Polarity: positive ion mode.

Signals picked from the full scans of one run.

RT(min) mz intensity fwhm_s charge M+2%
14.86 518.465 3.7e1 10 - -
14.86 604.573 3.6e1 9 - -
14.87 510.499 3.8e1 5 - -
14.87 637.646 2.2e1 2 - -
14.87 619.595 1.6e1 8 - -
14.87 573.506 1.3e1 3 - -
14.87 482.464 4.4e1 10 - -
14.87 554.558 4.1e1 8 - -
14.87 674.651 2.2e1 8 - -
14.87 355.274 1.0e1 4 - -
14.87 125.978 8.1e0 3 - -
14.88 494.462 4.6e1 7 - -
14.88 560.511 4.2e1 4 - -
14.88 112.516 4.1e1 26 - -
14.88 646.618 2.2e1 5 - -
14.89 534.488 5.2e1 6 - -
14.89 566.555 4.5e1 8 - -
14.89 594.580 3.8e1 7 - -
14.89 282.278 3.5e1 4 - -
14.89 526.514 3.2e1 5 - -
14.89 512.511 3.0e1 11 - -
14.89 677.668 1.4e1 3 - -
14.89 117.958 1.3e1 4 - -
14.89 178.992 1.1e1 5 - -
14.90 284.910 3.3e1 8 - -
14.90 145.950 3.0e1 5 - -
14.90 644.595 2.8e1 12 - -
14.90 537.502 2.0e1 6 - -
14.91 507.468 1.8e1 3 - -
14.91 143.065 1.4e1 6 - -
14.91 113.964 1.4e1 8 - -
14.91 611.605 1.3e1 5 - -
14.91 427.237 8.1e0 3 - -
14.92 572.513 2.6e1 5 - -
14.92 631.598 1.7e1 5 - -
14.92 656.596 1.6e1 6 - -
14.92 453.792 1.1e1 3 - -
14.93 632.607 3.5e1 9 - -
14.93 144.981 3.2e1 6 - -
14.93 537.516 2.3e1 5 - -
14.93 165.991 2.2e1 3 - -
14.93 539.511 1.8e1 5 - -
14.93 244.884 1.6e1 9 - -
14.93 243.885 6.8e1 5 - -
14.93 113.013 5.2e1 12 - -
14.93 520.490 4.5e1 5 - -
14.93 438.398 1.6e1 7 - -
14.94 508.484 5.9e1 3 - -
14.94 468.444 3.5e1 4 - -
14.94 569.572 2.5e1 3 - -
14.94 603.559 1.5e1 4 - -
14.94 694.706 1.4e1 6 - -
14.94 629.578 1.3e1 9 - -
14.94 455.441 1.0e1 3 - -
14.95 480.451 4.5e1 8 - -
14.95 552.535 4.2e1 9 - -
14.95 675.633 1.1e1 5 - -
14.95 111.689 8.1e0 6 - -
14.96 223.983 3.9e1 10 - -
14.96 574.519 3.5e1 4 - -
14.96 577.542 2.9e1 9 - -
14.96 662.642 2.6e1 6 - -
14.96 117.962 2.1e1 3 - -
14.96 442.447 1.1e1 4 - -
14.97 510.490 4.4e1 7 - -
14.97 588.533 2.7e1 5 - -
14.97 581.578 2.5e1 7 - -
14.97 547.489 1.8e1 7 - -
14.97 718.691 1.2e1 6 - -
14.97 465.413 1.1e1 5 - -
14.97 285.916 1.0e1 3 - -
14.98 606.584 4.6e1 5 - -
14.98 245.876 4.6e1 10 - -
14.98 241.884 2.5e1 5 - -
14.98 692.655 1.6e1 4 - -
14.98 546.505 4.1e1 6 - -
14.98 562.524 4.0e1 6 - -
14.98 549.516 3.2e1 6 - -
14.98 492.451 3.2e1 8 - -
14.98 630.569 2.4e1 6 - -
14.98 579.541 2.3e1 5 - -
14.98 101.506 2.3e1 8 - -
14.98 447.249 1.9e1 3 - -
14.98 533.476 1.9e1 7 - -
14.99 565.546 2.4e1 8 - -
14.99 256.912 1.4e1 5 - -
14.99 154.967 1.2e1 4 - -
14.99 406.329 8.1e0 4 - -
15.00 550.522 5.3e1 7 - -
15.00 596.597 3.4e1 7 - -
15.00 589.531 2.4e1 3 - -
15.00 101.959 1.7e1 4 - -
15.01 552.543 4.3e1 6 - -
15.02 591.562 3.1e1 5 - -
15.02 535.501 2.6e1 5 - -
15.02 470.471 2.4e1 6 - -
15.02 583.589 1.9e1 6 - -
15.02 698.644 1.5e1 9 - -
15.03 604.572 5.1e1 7 - -
15.03 498.498 2.9e1 5 - -
15.03 567.558 2.1e1 6 - -
15.03 690.680 1.9e1 6 - -
15.03 313.898 1.8e1 4 - -
15.03 603.570 1.7e1 7 - -
15.03 599.519 1.4e1 3 - -
15.04 508.475 6.0e1 7 1 -
15.04 550.533 5.8e1 8 1 -
15.04 578.550 5.0e1 13 - -
15.04 157.079 4.9e1 13 - -
15.04 566.566 4.5e1 5 - -
15.04 610.625 3.9e1 7 - -
15.04 616.567 3.5e1 11 - -
15.04 470.462 3.0e1 4 - -
15.04 638.650 2.7e1 5 - -
15.04 507.460 2.1e1 11 - -
15.04 128.952 9.1e0 4 - -
15.04 506.466 4.6e1 4 - -
15.04 142.990 3.3e1 7 - -
15.04 101.507 3.3e1 3 - -
15.04 492.447 3.2e1 5 1 -
15.04 507.271 2.6e1 4 - -
15.04 692.694 2.2e1 3 - -
15.04 686.637 2.0e1 6 - -
15.04 113.960 1.6e1 4 - -
15.04 467.425 1.6e1 4 - -
15.04 125.972 1.3e1 3 - -
15.04 659.627 1.1e1 6 - -
15.05 560.506 4.7e1 10 - -
15.05 592.559 4.0e1 5 - -
15.05 518.465 2.7e1 5 - -
15.05 146.977 2.4e1 7 - -
15.05 553.542 2.1e1 6 - -
15.06 578.562 5.6e1 2 - -
15.06 510.499 5.5e1 7 - -
15.06 115.963 4.8e1 13 - -
15.06 245.879 3.6e1 9 - -
15.06 586.518 2.2e1 10 - -
15.06 682.613 1.4e1 7 - -
15.06 171.148 8.1e0 5 - -
15.07 618.592 5.6e1 5 - -
15.07 580.563 4.3e1 5 - -
15.07 646.629 3.8e1 5 1 -
15.07 484.475 3.3e1 5 - -
15.07 593.584 3.2e1 5 - -
15.07 614.551 3.1e1 3 - -
15.07 442.435 1.6e1 6 - -
15.07 258.904 1.1e1 5 - -
15.08 145.956 6.0e1 23 - -
15.08 549.505 3.0e1 6 - -
15.08 466.424 2.7e1 5 - -
15.08 521.481 2.6e1 5 - -
15.08 656.605 2.4e1 6 - -
15.08 603.399 2.1e1 7 - -
15.08 102.503 1.0e1 5 - -
15.09 580.569 5.5e1 6 - -
15.09 551.529 3.3e1 5 - -
15.09 547.499 3.3e1 4 - -
15.09 484.482 3.0e1 6 - -
15.09 284.908 3.0e1 6 - -
15.09 453.782 2.4e1 4 - -
15.09 313.903 2.1e1 5 - -
15.09 678.654 1.8e1 4 - -
15.09 100.950 1.8e1 5 - -
15.09 486.505 1.6e1 6 - -
15.09 482.462 4.0e1 9 - -
15.09 574.527 3.9e1 6 - -
15.09 700.669 1.8e1 3 - -
15.10 508.481 5.9e1 6 - -
15.10 562.523 5.7e1 2 - -
15.10 506.461 3.8e1 6 - -
15.10 137.966 2.0e1 5 - -
15.10 156.990 1.7e1 8 - -
15.10 542.438 1.2e1 5 - -
15.11 510.494 6.6e1 13 - -
15.11 243.883 6.4e1 7 - -
15.11 186.976 6.0e1 21 - -
15.11 144.980 5.5e1 13 - -
15.11 512.514 4.1e1 7 - -
15.11 101.008 3.8e1 31 - -
15.11 644.629 1.9e1 6 - -
15.12 546.496 5.3e1 11 - -
15.12 138.975 3.0e1 5 - -
15.12 495.467 2.0e1 10 - -
15.12 101.966 1.6e1 3 - -
15.13 606.580 6.2e1 8 - -
15.13 540.544 4.6e1 13 - -
15.13 636.631 4.2e1 6 - -
15.13 498.491 4.2e1 8 - -
15.13 516.441 2.2e1 7 - -
15.13 117.956 2.1e1 5 - -
15.13 587.515 1.4e1 6 - -
15.13 458.461 9.1e0 5 - -
15.14 608.601 5.1e1 6 - -
15.14 660.640 3.6e1 7 - -
15.14 672.640 2.7e1 7 - -
15.14 678.669 2.6e1 4 - -
15.14 647.623 2.6e1 4 - -
15.14 587.528 2.0e1 7 - -
15.14 113.963 1.7e1 3 - -
15.14 710.627 1.4e1 3 - -
15.14 113.516 1.4e1 5 - -
15.14 728.708 1.2e1 6 - -
15.15 142.988 5.1e1 17 - -
15.15 165.989 4.3e1 16 - -
15.15 589.527 2.3e1 5 - -
15.15 500.520 1.7e1 10 - -
15.15 519.467 1.7e1 9 - -
15.15 694.695 1.7e1 3 - -
15.15 700.678 1.5e1 6 - -
15.15 476.420 1.3e1 5 - -
15.15 594.590 5.7e1 13 - -
15.15 537.516 3.6e1 8 - -
15.15 110.016 3.0e1 15 - -
15.15 535.507 2.9e1 5 - -
15.15 544.482 2.7e1 7 - -
15.15 569.563 2.3e1 4 - -
15.15 456.440 2.1e1 4 - -
15.15 100.955 2.0e1 7 - -
15.16 223.983 4.8e1 4 - -
15.16 568.574 4.6e1 8 - -
15.16 638.637 3.9e1 9 - -
15.16 478.419 3.1e1 5 - -
15.16 581.587 2.2e1 4 - -
15.16 464.420 1.8e1 6 - -
15.16 647.424 1.6e1 6 - -
15.16 663.464 1.0e1 4 - -
15.17 525.515 3.1e1 10 - -
15.17 114.013 2.8e1 20 - -
15.18 692.680 2.1e1 6 - -
15.18 556.571 1.9e1 4 - -
15.18 573.511 1.9e1 3 - -
15.19 100.010 5.9e1 40 - -
15.19 553.540 3.4e1 6 - -
15.19 521.490 2.7e1 5 - -
15.19 558.491 2.7e1 5 - -
15.19 547.503 2.5e1 4 - -
15.19 485.478 1.9e1 3 - -
15.20 526.528 5.3e1 4 - -
15.20 670.617 2.4e1 5 - -
15.20 605.570 2.4e1 7 - -
15.20 113.513 1.7e1 6 - -
15.20 144.980 6.3e1 11 - -
15.20 632.607 4.3e1 6 - -
15.20 537.507 3.8e1 4 - -
15.20 504.456 3.1e1 2 - -
15.20 572.497 2.4e1 3 - -
15.20 137.962 2.1e1 10 - -
15.20 637.653 1.9e1 4 - -
15.20 291.880 1.1e1 5 - -
15.21 608.594 6.3e1 4 - -
15.21 595.575 3.5e1 3 - -
15.21 591.558 2.9e1 8 - -
15.21 688.678 2.5e1 4 - -
15.21 483.470 2.2e1 6 - -
15.21 507.274 2.1e1 4 - -
15.21 103.957 1.8e1 12 - -
15.21 668.586 1.5e1 3 - -
15.21 557.475 1.0e1 5 - -
15.22 580.574 6.5e1 7 - -
15.22 546.488 5.2e1 6 - -
15.22 115.963 5.1e1 19 - -
15.22 648.625 4.1e1 12 - -
15.22 146.978 3.8e1 8 - -
15.22 470.470 3.0e1 8 - -
15.22 110.018 2.8e1 13 - -
15.22 466.435 2.7e1 6 - -
15.22 617.570 2.3e1 3 - -
15.22 555.553 2.3e1 11 - -
15.22 718.712 1.7e1 3 - -
15.23 157.083 5.7e1 10 - -
15.23 494.467 5.6e1 18 - -
15.23 596.592 5.5e1 15 - -
15.23 674.651 3.1e1 9 - -
15.23 635.644 3.0e1 4 - -
15.23 642.573 2.9e1 5 - -
15.23 663.654 2.4e1 4 - -
15.23 452.424 2.2e1 4 - -
15.23 584.506 2.0e1 10 - -
15.23 559.364 1.8e1 3 - -
15.23 613.544 1.6e1 5 - -
15.23 671.603 1.2e1 4 - -
15.24 138.974 3.6e1 10 - -
15.24 486.498 1.8e1 6 - -
15.24 178.987 1.3e1 7 - -
15.25 592.574 6.2e1 6 - -
15.25 618.596 5.4e1 3 - -
15.25 553.549 4.0e1 4 - -
15.25 672.620 3.8e1 10 - -
15.25 660.624 3.4e1 5 - -
15.25 658.607 2.5e1 4 - -
15.25 183.964 1.6e1 8 - -
15.25 505.440 1.5e1 5 - -
15.26 644.599 3.6e1 7 - -
15.26 646.622 3.5e1 7 - -
15.26 100.958 2.6e1 6 - -
15.26 640.667 1.8e1 4 - -
15.26 730.703 1.4e1 5 - -
15.26 590.554 5.5e1 24 - -
15.26 369.291 4.4e1 8 - -
15.26 638.634 4.1e1 6 - -
15.26 607.592 3.3e1 14 - -
15.26 656.601 2.7e1 4 - -
15.26 690.663 2.7e1 4 - -
15.26 663.643 2.3e1 4 - -
15.26 659.628 2.1e1 9 - -
15.26 505.255 1.2e1 5 - -
15.27 604.575 6.0e1 3 - -
15.27 480.456 3.6e1 4 - -
15.27 156.988 2.0e1 13 - -
15.27 101.962 2.0e1 15 - -
15.27 701.653 1.9e1 4 - -
15.27 125.973 1.5e1 6 - -
15.27 655.587 1.1e1 5 - -
15.28 512.508 5.1e1 6 - -
15.28 589.533 3.7e1 5 - -
15.28 600.535 3.6e1 4 - -
15.28 143.068 3.2e1 13 - -
15.28 507.465 1.7e1 8 - -
15.28 720.679 1.4e1 4 - -
15.29 508.476 6.4e1 9 - -
15.29 622.616 5.7e1 6 - -
15.29 664.659 4.1e1 5 - -
15.29 101.506 3.9e1 18 - -
15.29 518.468 3.6e1 9 - -
15.29 644.605 3.4e1 6 - -
15.30 634.615 5.6e1 7 - -
15.30 471.325 5.3e1 7 - -
15.30 498.499 4.7e1 5 - -
15.30 511.495 3.1e1 5 - -
15.30 535.488 3.0e1 5 - -
15.30 686.649 2.9e1 4 - -
15.30 470.458 2.8e1 10 - -
15.30 102.505 1.2e1 9 - -
15.30 502.427 9.1e0 4 - -
15.31 560.510 6.6e1 15 - -
15.31 145.954 5.4e1 10 - -
15.31 577.544 4.4e1 3 - -
15.31 581.577 3.7e1 5 - -
15.31 245.880 3.0e1 4 - -
15.31 124.961 1.5e1 3 - -
15.31 619.422 1.1e1 3 - -
15.31 136.017 1.3e1 11 - -
15.32 568.563 6.5e1 12 - -
15.32 647.621 2.5e1 5 - -
15.32 645.618 2.1e1 4 - -
15.32 113.964 1.9e1 11 - -
15.32 643.583 1.8e1 3 - -
15.32 185.989 1.4e1 10 - -
15.33 648.635 5.7e1 4 1 -
15.33 636.631 5.6e1 11 - -
15.33 646.607 5.2e1 6 - -
15.33 618.577 5.0e1 5 - -
15.33 588.544 4.7e1 12 - -
15.33 614.563 3.5e1 4 - -
15.33 633.614 3.4e1 12 - -
15.33 595.605 3.4e1 4 - -
15.33 558.488 3.3e1 3 - -
15.33 509.490 2.7e1 5 - -
15.33 691.669 1.6e1 4 - -
15.33 457.461 8.1e0 3 - -
15.34 621.612 3.1e1 6 - -
15.34 561.117 2.6e1 5 - -
15.34 158.965 2.4e1 4 - -
15.35 520.483 6.1e1 14 1 -
15.35 588.532 5.7e1 6 - -
15.35 660.626 5.0e1 5 - -
15.35 101.504 3.5e1 9 - -
15.35 454.427 2.3e1 11 - -
15.35 675.656 2.3e1 3 - -
15.35 519.473 1.9e1 7 - -
15.35 241.882 1.8e1 4 - -
15.35 513.517 1.7e1 4 - -
15.35 728.675 1.7e1 4 - -
15.35 178.991 1.3e1 7 - -
15.35 471.459 1.1e1 4 - -
15.36 223.988 5.1e1 15 - -
15.36 142.991 3.8e1 3 - -
15.36 670.609 2.5e1 9 - -
15.36 726.684 2.0e1 7 - -
15.36 663.444 1.3e1 4 - -
15.36 444.439 1.3e1 6 - -
15.37 616.571 4.3e1 15 - -
15.37 484.477 4.1e1 5 1 -
15.37 113.515 1.8e1 8 - -
15.37 442.436 1.3e1 4 - -
15.37 136.023 1.0e1 5 - -
15.37 186.979 5.6e1 15 - -
15.37 546.494 5.5e1 6 - -
15.37 650.653 5.3e1 7 - -
15.37 591.562 4.5e1 4 - -
15.37 565.548 4.3e1 11 - -
15.37 635.619 3.7e1 3 - -
15.37 609.612 3.5e1 14 - -
15.37 673.636 2.3e1 8 - -
15.37 103.955 2.0e1 11 - -
15.38 157.080 6.1e1 12 - -
15.38 605.578 4.3e1 3 - -
15.38 506.469 4.2e1 12 - -
15.38 572.505 4.0e1 3 - -
15.38 688.667 4.0e1 5 - -
